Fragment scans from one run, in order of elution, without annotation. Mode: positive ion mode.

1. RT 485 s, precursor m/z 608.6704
vs (>50%): 608.670
s (15-50%): 296.319 352.384
m (4-15%): 297.322 353.389 590.659 591.662
w (<4%): 298.324 300.315 301.318 324.351 338.369 354.396 356.379 357.385 437.188 592.672 606.681

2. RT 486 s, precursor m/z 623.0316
vs (>50%): 540.004 623.032
s (15-50%): 393.964 455.982 475.989 477.986 558.015 620.707
m (4-15%): 289.932 291.926 331.945 351.949 413.971 415.965 541.008
w (<4%): 353.945 373.960 478.979

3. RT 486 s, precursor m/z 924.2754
vs (>50%): 355.060
s (15-50%): 223.045 284.996 299.050 356.061 357.059 359.018 371.092 372.093 429.082 445.114
m (4-15%): 167.031 225.025 281.037 297.070 300.049 341.007 360.020 373.086 430.083 431.082 446.114

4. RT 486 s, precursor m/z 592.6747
vs (>50%): 592.675
w (<4%): 158.944 196.977 284.319 340.385 590.560 590.659

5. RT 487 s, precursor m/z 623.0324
vs (>50%): 540.004 623.031
s (15-50%): 393.963 455.982 475.990 477.986 558.016 620.707
m (4-15%): 125.962 204.952 269.922 289.929 291.926 331.942 333.940 351.950 353.947 373.958 413.970 415.965 457.980 541.007

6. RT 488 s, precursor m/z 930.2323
vs (>50%): 355.059 356.062 357.058 930.229
s (15-50%): 223.044 284.998 299.051 300.052 301.048 358.058 359.019 360.021 361.016 371.094 373.091 429.082 431.082
m (4-15%): 362.016 372.096 374.092 432.078 447.112

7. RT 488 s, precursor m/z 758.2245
vs (>50%): 299.049
s (15-50%): 149.018 167.031 221.068 225.024 239.078 240.080 281.036 300.051 355.060 359.021 360.018 415.030 416.033 429.084 503.104
m (4-15%): 284.996 301.049 341.012 344.963 356.058 430.083

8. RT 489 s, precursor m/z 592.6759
vs (>50%): 592.675
w (<4%): 80.911 196.972 210.130 284.316 299.047 340.381 355.055 576.641 590.443 590.655

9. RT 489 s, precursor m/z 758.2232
vs (>50%): 299.049
s (15-50%): 149.019 167.033 225.026 239.077 281.038 300.049 341.006 355.060 359.020 360.020 415.032 416.030 429.083 503.106
m (4-15%): 196.969 221.066 240.080 301.048 326.953 344.973 356.064

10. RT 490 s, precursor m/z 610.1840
vs (>50%): 355.060 608.670
s (15-50%): 239.078 284.996 296.318 299.049 352.385 356.061 357.058
m (4-15%): 73.009 149.019 167.032 221.065 240.079 266.985 281.038 285.996 300.049 400.977 415.030 418.989 590.658

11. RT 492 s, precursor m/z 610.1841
vs (>50%): 355.060 608.670
s (15-50%): 167.031 221.065 239.078 284.996 296.319 299.049 352.385 356.061 357.058
m (4-15%): 73.009 149.019 240.080 266.983 281.037 285.996 300.049 344.966 400.979 415.031 418.989

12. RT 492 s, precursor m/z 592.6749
vs (>50%): 592.675
w (<4%): 158.941 196.976 340.378 355.069 589.416

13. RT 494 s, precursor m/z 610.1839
vs (>50%): 355.060 608.670
s (15-50%): 149.018 167.032 221.066 239.078 284.996 296.319 299.049 356.060 357.058
m (4-15%): 73.009 240.079 266.985 281.037 285.996 300.050 344.966 352.385 400.977 415.030 418.988

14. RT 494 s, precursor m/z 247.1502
vs (>50%): 124.057
s (15-50%): 148.061
m (4-15%): 83.024 107.028 125.058 165.087
w (<4%): 189.092

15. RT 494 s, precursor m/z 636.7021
vs (>50%): 636.703
m (4-15%): 324.352 352.386 353.391
w (<4%): 195.076 310.337 325.357 338.370 354.389 355.133 356.380 380.421 469.196 618.695 619.694 620.688 633.106 634.112 634.468 634.691 634.735 635.108

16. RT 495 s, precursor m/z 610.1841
vs (>50%): 355.060 608.670
s (15-50%): 149.019 167.031 221.065 239.078 284.996 299.049 356.061 357.058
m (4-15%): 73.009 240.078 266.984 281.037 285.997 296.319 300.049 344.967 352.384 400.977 415.030 418.988

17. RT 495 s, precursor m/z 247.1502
vs (>50%): 124.057
s (15-50%): 148.060
m (4-15%): 107.028 125.059 165.091
w (<4%): 189.088

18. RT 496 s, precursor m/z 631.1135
vs (>50%): 631.113
m (4-15%): 196.973 223.042 324.353 352.381 629.458 629.509

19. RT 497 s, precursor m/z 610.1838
vs (>50%): 355.060
s (15-50%): 149.019 167.031 221.065 239.078 281.037 284.996 299.049 356.061 357.058 418.989 608.670
m (4-15%): 73.009 240.078 266.984 285.996 296.318 300.050 344.966 352.384 400.978 415.029

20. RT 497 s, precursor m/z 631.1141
vs (>50%): 631.114
m (4-15%): 158.936 284.996 285.113 324.349 355.057

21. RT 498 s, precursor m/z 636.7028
vs (>50%): 636.703
s (15-50%): 352.385
m (4-15%): 324.351 325.354 353.388 618.692
w (<4%): 237.090 296.323 297.324 299.139 310.334 328.352 338.370 356.387 380.420 619.698 634.115 634.633 635.105

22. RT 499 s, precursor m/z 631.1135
vs (>50%): 631.115
m (4-15%): 158.940 352.383

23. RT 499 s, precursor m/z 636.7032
vs (>50%): 636.702
s (15-50%): 352.385
m (4-15%): 324.352 325.354 353.386 618.689
w (<4%): 296.319 310.334 326.358 328.351 356.377 357.382 380.414 437.184 619.696 620.687 633.109 633.464 634.121 634.719 635.110

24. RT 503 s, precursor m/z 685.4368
vs (>50%): 685.436
w (<4%): 90.943

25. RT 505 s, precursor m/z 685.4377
vs (>50%): 685.437

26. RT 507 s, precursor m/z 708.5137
vs (>50%): 495.261 551.326 607.389 663.454
s (15-50%): 439.200 496.268 552.329 608.394 664.459
m (4-15%): 80.912 437.187 497.270 553.348 609.404 665.460 705.507
w (<4%): 440.200 610.396 706.816 708.507

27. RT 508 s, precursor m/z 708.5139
vs (>50%): 495.264 551.330 607.392 663.454
s (15-50%): 439.199 496.266 552.333 608.393 664.458
m (4-15%): 90.940 437.185 440.195 497.273 551.269 553.335 609.396
w (<4%): 196.971 665.464

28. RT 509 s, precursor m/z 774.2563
vs (>50%): 299.049 355.060
s (15-50%): 223.046 284.993 356.059 357.061 359.021 360.024 371.092 429.081
m (4-15%): 224.047 225.026 281.037 285.996 297.068 300.046 301.048 361.018 372.094 373.083 430.082 445.113

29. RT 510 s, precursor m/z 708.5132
vs (>50%): 495.262 551.329 607.391 608.393 663.453
s (15-50%): 496.267 552.331 664.461
m (4-15%): 439.198 497.294 609.392 665.457 706.156

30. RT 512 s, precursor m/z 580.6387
vs (>50%): 580.638
s (15-50%): 324.352 578.661
m (4-15%): 268.286 296.318 297.319 325.356 352.383 562.625
w (<4%): 158.939 195.077 269.286 300.311 310.335 311.283 353.387 563.634 578.571

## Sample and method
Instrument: impact HD
Run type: standard
Dataset: Trachymyrmex septentrionalis fungus gardens - NJ2017-NC2019
Tags: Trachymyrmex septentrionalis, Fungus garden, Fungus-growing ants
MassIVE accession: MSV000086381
